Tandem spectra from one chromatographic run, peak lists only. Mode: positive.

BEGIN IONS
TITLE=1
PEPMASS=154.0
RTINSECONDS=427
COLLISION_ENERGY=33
95.0 4
107.0 6
109.1 6
125.0 5
135.0 18
135.9 100
137.1 5
END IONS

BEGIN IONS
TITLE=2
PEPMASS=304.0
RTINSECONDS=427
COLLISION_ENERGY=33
199.1 21
286.8 100
END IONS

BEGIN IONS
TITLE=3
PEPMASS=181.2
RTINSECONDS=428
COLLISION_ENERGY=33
133.0 61
134.0 100
135.0 35
136.0 4
162.0 6
163.0 22
163.9 6
END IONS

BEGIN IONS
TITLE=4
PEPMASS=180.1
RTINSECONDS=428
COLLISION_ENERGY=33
123.1 5
132.0 14
133.0 63
133.9 58
135.0 20
151.1 4
161.0 11
162.0 18
163.0 100
END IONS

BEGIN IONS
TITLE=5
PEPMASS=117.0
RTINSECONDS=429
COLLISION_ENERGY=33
60.8 12
69.8 5
83.9 100
84.9 9
88.0 8
97.9 5
99.0 21
100.0 5
116.9 47
END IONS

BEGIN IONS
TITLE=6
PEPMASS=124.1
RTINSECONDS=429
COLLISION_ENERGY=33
67.9 6
106.3 7
107.0 100
123.8 69
END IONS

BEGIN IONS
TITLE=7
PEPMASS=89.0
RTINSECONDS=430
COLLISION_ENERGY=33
60.9 17
88.9 100
END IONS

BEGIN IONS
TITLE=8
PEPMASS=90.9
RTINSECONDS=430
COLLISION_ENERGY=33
60.9 1
61.9 1
72.9 12
90.9 100
END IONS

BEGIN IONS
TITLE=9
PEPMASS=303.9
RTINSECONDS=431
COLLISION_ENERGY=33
199.1 20
285.7 6
286.9 100
END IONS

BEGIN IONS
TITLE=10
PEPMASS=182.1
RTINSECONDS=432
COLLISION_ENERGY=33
133.1 51
134.1 100
135.0 37
136.0 6
162.9 4
163.9 21
END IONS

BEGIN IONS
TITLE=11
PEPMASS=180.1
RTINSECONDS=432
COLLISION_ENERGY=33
123.0 4
132.1 11
133.0 79
134.1 92
135.1 28
150.9 4
152.0 4
161.0 12
162.0 19
163.0 100
END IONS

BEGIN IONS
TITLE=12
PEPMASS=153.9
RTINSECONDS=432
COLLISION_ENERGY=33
107.1 5
124.9 4
135.1 20
135.9 100
137.0 4
153.9 4
END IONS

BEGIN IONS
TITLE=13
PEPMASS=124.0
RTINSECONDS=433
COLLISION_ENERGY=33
67.9 6
106.0 6
107.1 100
124.0 75
END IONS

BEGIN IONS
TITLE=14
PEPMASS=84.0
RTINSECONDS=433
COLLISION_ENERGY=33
83.0 4
83.8 100
END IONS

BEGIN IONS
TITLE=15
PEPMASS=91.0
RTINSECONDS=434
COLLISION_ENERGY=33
61.8 2
73.0 15
90.9 100
END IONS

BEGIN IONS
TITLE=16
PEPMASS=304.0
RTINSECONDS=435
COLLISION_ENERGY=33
199.0 20
286.8 100
END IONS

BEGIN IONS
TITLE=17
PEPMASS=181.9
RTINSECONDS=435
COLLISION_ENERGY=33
133.0 49
134.1 100
135.1 42
136.0 6
163.1 6
163.9 20
END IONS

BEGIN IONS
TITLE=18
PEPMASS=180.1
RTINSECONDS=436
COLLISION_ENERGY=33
132.1 13
132.9 69
134.0 76
135.0 24
151.0 7
161.0 12
162.0 19
163.1 100
END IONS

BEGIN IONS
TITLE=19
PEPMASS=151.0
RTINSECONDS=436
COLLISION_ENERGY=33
107.0 6
109.0 5
122.2 23
123.0 100
124.0 14
131.8 42
132.9 27
151.0 39
END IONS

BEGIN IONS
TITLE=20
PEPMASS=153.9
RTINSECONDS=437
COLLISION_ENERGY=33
107.0 5
125.0 6
135.2 26
135.9 100
END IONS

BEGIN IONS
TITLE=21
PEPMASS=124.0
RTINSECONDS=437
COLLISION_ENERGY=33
67.7 6
106.0 6
106.9 100
124.0 65
END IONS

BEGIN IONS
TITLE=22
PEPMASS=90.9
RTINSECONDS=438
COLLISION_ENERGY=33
61.9 1
72.9 11
90.9 100
END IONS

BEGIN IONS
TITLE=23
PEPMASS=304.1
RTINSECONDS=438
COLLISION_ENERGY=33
199.1 22
286.8 100
END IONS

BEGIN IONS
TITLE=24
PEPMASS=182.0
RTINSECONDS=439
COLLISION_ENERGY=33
133.0 48
134.1 100
135.0 38
136.0 6
163.2 7
164.0 20
END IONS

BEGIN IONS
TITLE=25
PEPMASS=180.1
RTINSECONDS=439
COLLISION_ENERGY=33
132.0 13
133.0 74
134.1 79
135.0 25
151.0 5
160.9 13
161.9 18
163.0 100
END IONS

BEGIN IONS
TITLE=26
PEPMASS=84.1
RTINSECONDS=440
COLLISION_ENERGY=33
83.9 100
END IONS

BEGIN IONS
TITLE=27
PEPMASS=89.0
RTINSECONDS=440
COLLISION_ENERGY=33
60.8 18
88.9 100
END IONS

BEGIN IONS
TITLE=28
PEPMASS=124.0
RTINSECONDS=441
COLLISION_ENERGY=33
67.9 5
106.0 6
107.0 100
124.0 71
END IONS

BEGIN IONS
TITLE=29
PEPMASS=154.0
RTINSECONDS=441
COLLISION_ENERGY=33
108.9 4
135.7 100
END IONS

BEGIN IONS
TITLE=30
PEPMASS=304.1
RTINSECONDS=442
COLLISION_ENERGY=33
199.0 19
286.9 100
END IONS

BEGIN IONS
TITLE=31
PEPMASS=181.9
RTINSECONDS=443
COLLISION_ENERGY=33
133.0 47
134.1 100
135.0 34
136.0 5
163.1 6
163.9 17
END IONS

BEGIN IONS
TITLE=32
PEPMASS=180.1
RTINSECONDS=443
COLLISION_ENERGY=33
132.0 12
133.0 72
134.0 76
135.1 22
151.0 6
161.0 13
162.0 19
163.0 100
END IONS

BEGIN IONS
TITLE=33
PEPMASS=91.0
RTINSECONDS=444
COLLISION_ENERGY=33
60.9 1
61.9 1
62.9 1
72.0 1
72.9 15
90.9 100
END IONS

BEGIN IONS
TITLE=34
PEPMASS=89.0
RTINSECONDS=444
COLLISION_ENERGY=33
60.8 21
88.9 100
END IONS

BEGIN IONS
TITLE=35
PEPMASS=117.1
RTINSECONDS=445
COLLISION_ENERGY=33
60.9 25
69.9 6
72.0 6
74.0 4
83.9 100
84.9 11
88.0 6
89.0 5
98.0 8
99.0 29
100.0 9
117.0 46
END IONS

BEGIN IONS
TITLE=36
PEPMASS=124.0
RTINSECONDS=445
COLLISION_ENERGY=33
67.9 6
105.9 5
106.9 100
123.9 65
END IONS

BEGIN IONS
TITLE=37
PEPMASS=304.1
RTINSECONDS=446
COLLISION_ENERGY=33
199.1 20
285.6 6
286.9 100
END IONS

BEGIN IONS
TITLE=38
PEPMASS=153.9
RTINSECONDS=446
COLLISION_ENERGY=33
107.1 5
109.0 5
124.9 5
135.1 20
135.9 100
END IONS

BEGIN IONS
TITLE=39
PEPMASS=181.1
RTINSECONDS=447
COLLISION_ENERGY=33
132.1 4
133.1 66
134.0 100
135.0 29
161.9 7
162.9 37
164.0 5
END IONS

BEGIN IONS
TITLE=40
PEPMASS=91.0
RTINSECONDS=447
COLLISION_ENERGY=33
60.9 1
62.0 1
62.9 1
72.9 15
73.9 1
90.9 100
END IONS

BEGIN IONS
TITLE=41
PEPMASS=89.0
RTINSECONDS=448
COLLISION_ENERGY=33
60.8 18
70.9 1
88.9 100
END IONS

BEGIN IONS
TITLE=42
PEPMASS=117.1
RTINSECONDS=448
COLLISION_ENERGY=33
60.8 31
69.9 9
72.0 4
74.0 5
75.0 5
83.8 100
85.0 12
87.9 11
88.8 5
97.9 12
98.9 32
99.9 15
117.0 70
END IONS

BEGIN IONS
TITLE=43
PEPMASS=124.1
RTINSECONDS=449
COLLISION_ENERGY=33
67.8 6
106.9 100
123.9 72
END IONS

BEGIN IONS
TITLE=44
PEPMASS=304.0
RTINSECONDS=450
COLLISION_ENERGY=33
199.1 24
286.3 19
287.0 100
END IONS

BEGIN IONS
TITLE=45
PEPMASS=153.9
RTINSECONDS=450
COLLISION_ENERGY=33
106.9 6
108.9 4
125.0 4
135.6 100
END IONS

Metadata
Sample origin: Nicotiana tabacum
Strain: White Burley
Method: LC-MS positive ion mode, Thermo LTQ
Material: leaf
Study: M-CMV infected Nicotiana tabacum
Accession: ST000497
